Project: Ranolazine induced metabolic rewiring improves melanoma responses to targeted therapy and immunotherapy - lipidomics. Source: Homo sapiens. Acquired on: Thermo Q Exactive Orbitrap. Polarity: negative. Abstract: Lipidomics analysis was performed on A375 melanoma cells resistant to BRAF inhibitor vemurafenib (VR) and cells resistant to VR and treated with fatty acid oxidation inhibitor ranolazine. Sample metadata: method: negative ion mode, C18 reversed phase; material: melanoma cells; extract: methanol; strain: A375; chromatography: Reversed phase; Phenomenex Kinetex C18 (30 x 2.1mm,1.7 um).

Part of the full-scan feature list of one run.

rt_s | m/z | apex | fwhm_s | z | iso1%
251 | 537.490 | 2.4e4 | 5 | - | -
251 | 547.313 | 2.4e4 | 4 | - | -
252 | 138.055 | 3.3e4 | 13 | - | -
252 | 257.150 | 2.7e4 | 3 | - | -
252 | 284.170 | 2.5e4 | 3 | - | -
252 | 239.202 | 2.3e4 | 6 | - | -
253 | 225.161 | 2.2e4 | 2 | - | -
254 | 178.098 | 3.0e4 | 15 | - | -
254 | 226.109 | 2.8e4 | 7 | - | -
254 | 487.292 | 2.4e4 | 3 | - | -
254 | 277.067 | 2.9e4 | 15 | - | -
255 | 248.141 | 2.5e4 | 7 | - | -
255 | 183.138 | 2.3e4 | 3 | - | -
256 | 391.306 | 3.2e4 | 15 | - | -
257 | 215.056 | 2.3e4 | 2 | - | -
258 | 365.267 | 3.1e4 | 44 | - | -
258 | 559.276 | 2.4e4 | 3 | - | -
258 | 367.249 | 2.4e4 | 3 | - | -
258 | 161.913 | 5.6e4 | 29 | - | -
258 | 136.891 | 4.8e4 | 7 | - | -
258 | 789.553 | 3.9e4 | 3 | - | -
258 | 429.177 | 3.5e4 | 44 | - | -
258 | 499.256 | 3.0e4 | 18 | - | -
258 | 441.286 | 3.0e4 | 30 | - | -
258 | 390.295 | 2.9e4 | 6 | - | -
258 | 537.490 | 2.7e4 | 3 | - | -
258 | 194.049 | 2.6e4 | 4 | - | -
258 | 181.086 | 2.6e4 | 4 | - | -
259 | 134.894 | 1.2e5 | 8 | - | -
259 | 156.980 | 6.8e4 | 11 | - | -
259 | 281.125 | 3.0e4 | 15 | - | -
259 | 189.861 | 2.7e4 | 3 | - | -
259 | 243.953 | 3.2e4 | 3 | - | -
259 | 353.307 | 3.0e4 | 5 | - | -
259 | 195.810 | 1.6e5 | 27 | - | -
259 | 849.598 | 5.4e4 | 5 | - | -
259 | 160.973 | 4.2e4 | 14 | - | -
259 | 509.363 | 3.9e4 | 36 | - | -
259 | 805.580 | 3.0e4 | 3 | - | -
259 | 371.136 | 2.6e4 | 4 | - | -
